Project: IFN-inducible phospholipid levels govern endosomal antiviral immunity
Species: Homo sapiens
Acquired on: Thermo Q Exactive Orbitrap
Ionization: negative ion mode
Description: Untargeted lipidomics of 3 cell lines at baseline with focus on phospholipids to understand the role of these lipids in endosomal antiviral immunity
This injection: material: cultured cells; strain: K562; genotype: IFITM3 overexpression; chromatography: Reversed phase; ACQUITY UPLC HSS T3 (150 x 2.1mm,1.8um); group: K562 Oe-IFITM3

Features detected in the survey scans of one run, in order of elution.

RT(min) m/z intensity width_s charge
6.76 188.083 4.2e3 7 -
6.77 311.224 4.7e3 8 -
6.77 419.322 4.6e3 8 -
6.77 234.982 3.9e3 7 -
6.77 394.176 3.8e3 7 -
6.79 308.905 5.1e3 8 -
6.79 483.175 4.9e3 11 -
6.80 150.067 2.0e4 4 -
6.80 306.908 9.4e3 8 -
6.80 925.578 9.0e3 7 1
6.80 409.237 8.4e3 12 -
6.80 255.223 4.7e3 11 -
6.80 223.020 4.0e3 8 -
6.80 305.024 3.8e3 9 -
6.81 621.322 1.1e4 3 -
6.81 939.593 9.3e3 6 1
6.81 882.556 7.1e3 8 -
6.81 304.911 6.8e3 11 -
6.81 285.245 6.4e3 18 -
6.81 180.923 5.0e3 13 -
6.81 299.160 4.4e3 18 -
6.82 449.329 5.8e3 17 -
6.82 249.079 5.0e3 12 -
6.82 192.114 4.0e3 9 -
6.82 208.950 3.8e3 7 -
6.83 895.567 1.3e4 7 1
6.84 881.552 1.4e4 5 -
6.84 159.066 5.5e3 40 -
6.84 453.954 4.2e3 27 -
6.84 170.082 4.1e3 13 -
6.85 500.281 2.2e4 4 1
6.85 296.901 4.3e3 9 -
6.85 411.096 4.2e3 8 -
6.86 852.544 7.4e3 6 -
6.86 524.280 5.3e3 2 -
6.86 192.103 5.0e3 27 -
6.87 622.338 5.8e3 7 -
6.87 150.056 5.2e3 44 -
6.87 162.067 4.4e3 8 -
6.87 195.114 3.8e3 5 -
6.88 239.872 8.3e3 92 -
6.88 204.114 5.3e3 20 -
6.88 225.125 4.4e3 7 -
6.88 304.960 4.1e3 8 -
6.88 461.099 4.1e3 8 -
6.88 1380.997 3.9e3 7 -
6.88 165.103 3.8e3 5 -
6.89 851.541 1.7e4 5 -
6.89 602.349 1.0e4 4 -
6.89 583.330 9.4e3 3 -
6.89 588.333 8.5e3 4 -
6.89 355.287 4.3e3 6 -
6.89 411.167 4.1e3 5 -
6.90 429.287 2.2e4 8 1
6.90 837.524 1.3e4 7 1
6.90 239.166 7.6e3 80 -
6.90 269.862 5.6e3 79 -
6.90 195.139 5.0e3 25 -
6.90 178.972 4.3e3 9 -
6.90 232.966 4.1e3 19 -
6.91 476.280 8.7e3 4 -
6.91 332.272 4.6e3 17 -
6.93 157.872 5.2e3 28 -
6.93 257.213 4.4e3 22 -
6.93 810.531 4.1e3 11 -
6.93 807.515 1.8e4 7 1
6.93 255.089 4.4e3 16 -
6.93 394.176 4.0e3 12 -
6.95 793.499 1.7e4 7 1
6.95 585.367 8.9e3 6 -
6.95 526.317 6.8e3 3 -
6.95 371.950 5.2e3 29 -
6.95 790.555 4.9e3 30 -
6.95 271.193 4.1e3 4 -
6.96 571.351 1.1e4 7 -
6.96 540.333 7.1e3 6 -
6.96 452.956 5.3e3 54 -
6.96 325.166 4.3e3 2 -
6.96 195.855 4.1e3 6 -
6.97 313.240 1.8e4 6 1
6.97 234.873 1.4e4 180 -
6.97 473.172 4.7e3 4 -
6.98 578.349 2.3e4 4 1
6.98 150.067 2.0e4 9 -
6.98 564.333 1.9e4 5 1
6.98 749.473 1.4e4 7 1
6.98 280.237 4.0e3 6 -
6.98 425.111 4.0e3 9 -
6.98 238.949 3.9e3 15 -
6.98 211.063 5.3e3 27 -
6.98 208.940 4.6e3 33 -
6.98 228.169 4.2e3 9 -
6.99 391.227 2.5e4 4 -
6.99 763.489 1.7e4 7 1
6.99 209.005 5.1e3 45 -
6.99 407.917 4.0e3 24 -
6.99 503.150 3.9e3 10 -
7.01 221.082 4.2e3 19 -
7.01 208.825 4.2e3 18 -
7.01 241.120 3.9e3 4 -
7.02 266.152 5.7e3 32 -
7.02 295.139 4.8e3 19 -
7.02 223.083 3.9e3 12 -
7.03 466.972 5.1e3 11 -
7.03 403.129 4.7e3 5 -
7.03 178.966 4.6e3 5 -
7.03 438.940 4.3e3 17 -
7.04 719.462 1.7e4 6 1
7.04 251.203 8.9e3 22 -
7.04 158.090 5.0e3 17 -
7.04 744.558 4.9e3 11 -
7.04 255.161 4.5e3 20 -
7.04 356.936 3.9e3 12 -
7.05 513.312 1.8e4 4 1
7.05 705.446 1.2e4 6 1
7.05 435.253 4.6e3 22 -
7.05 283.249 4.3e3 8 -
7.05 296.261 4.3e3 25 -
7.06 526.295 1.0e4 3 -
7.06 155.082 4.3e3 25 -
7.06 256.201 4.0e3 17 -
7.06 200.137 3.9e3 11 -
7.06 305.024 3.8e3 11 -
7.07 519.151 4.4e3 8 -
7.07 229.110 4.0e3 9 -
7.07 211.930 3.9e3 41 -
7.08 557.338 1.3e4 5 -
7.08 601.365 7.9e3 4 -
7.08 590.312 5.0e3 3 -
7.08 284.196 3.8e3 6 -
7.09 628.365 9.0e3 3 -
7.09 237.187 4.8e3 89 -
7.09 195.114 4.1e3 4 -
7.09 184.098 3.8e3 5 -
7.10 675.435 1.2e4 7 1
7.10 614.349 6.4e3 4 -
7.10 156.066 4.7e3 77 -
7.10 528.275 4.6e3 3 -
7.10 309.281 4.6e3 46 -
7.10 209.823 4.3e3 42 -
7.10 232.870 4.2e3 34 -
7.10 227.042 3.9e3 10 -
7.11 402.133 8.7e3 35 -
7.11 296.224 5.8e3 64 -
7.11 661.419 5.5e3 8 -
7.11 1165.990 4.7e3 12 -
7.11 489.192 3.9e3 5 -
7.11 166.993 3.8e3 20 -
7.12 363.223 1.2e4 4 -
7.12 255.223 5.1e3 16 -
7.12 256.847 4.5e3 27 -
7.12 265.218 3.9e3 8 -
7.13 476.280 1.3e4 4 -
7.13 255.089 4.7e3 15 -
7.13 255.136 4.6e3 9 -
7.13 249.079 3.9e3 14 -
7.13 158.090 3.9e3 7 -
7.14 421.933 5.0e3 19 -
7.14 283.257 4.2e3 15 -
7.14 262.977 4.0e3 11 -
7.14 479.120 3.9e3 5 -
7.16 1281.004 4.7e3 15 -
7.16 537.169 3.8e3 3 -
7.17 631.409 7.5e3 7 -
7.17 744.558 5.3e3 7 -
7.17 165.837 3.9e3 3 -
7.18 150.067 1.8e4 11 -
7.18 371.157 5.5e3 4 -
7.18 761.520 5.3e3 26 -
7.19 241.120 4.6e3 12 -
7.19 358.997 4.5e3 27 -
7.19 586.329 4.2e3 8 -
7.20 421.933 4.2e3 3 -
7.21 431.228 8.2e3 20 -
7.21 417.243 7.0e3 4 -
7.21 339.328 4.4e3 19 -
7.21 160.072 4.1e3 7 -
7.21 208.849 4.0e3 20 -
7.23 461.154 5.1e3 24 -
7.23 701.515 4.4e3 8 -
7.23 699.500 3.9e3 14 -
7.24 385.173 8.3e3 63 -
7.24 510.322 8.2e3 7 -
7.24 181.087 4.6e3 27 -
7.24 170.082 4.5e3 6 -
7.24 182.988 4.3e3 20 -
7.24 489.193 3.8e3 11 -
7.25 327.255 1.0e4 7 -
7.25 526.296 8.7e3 3 -
7.25 524.338 8.0e3 7 -
7.25 1165.990 4.8e3 9 -
7.25 425.111 4.5e3 12 -
7.25 226.190 4.3e3 8 -
7.25 283.249 4.2e3 6 -
7.25 205.110 3.8e3 21 -
7.26 685.190 8.2e3 4 -
7.26 301.161 4.5e3 6 -
7.26 748.185 4.4e3 3 -
7.26 339.180 4.0e3 4 -
7.27 585.367 1.6e4 5 1
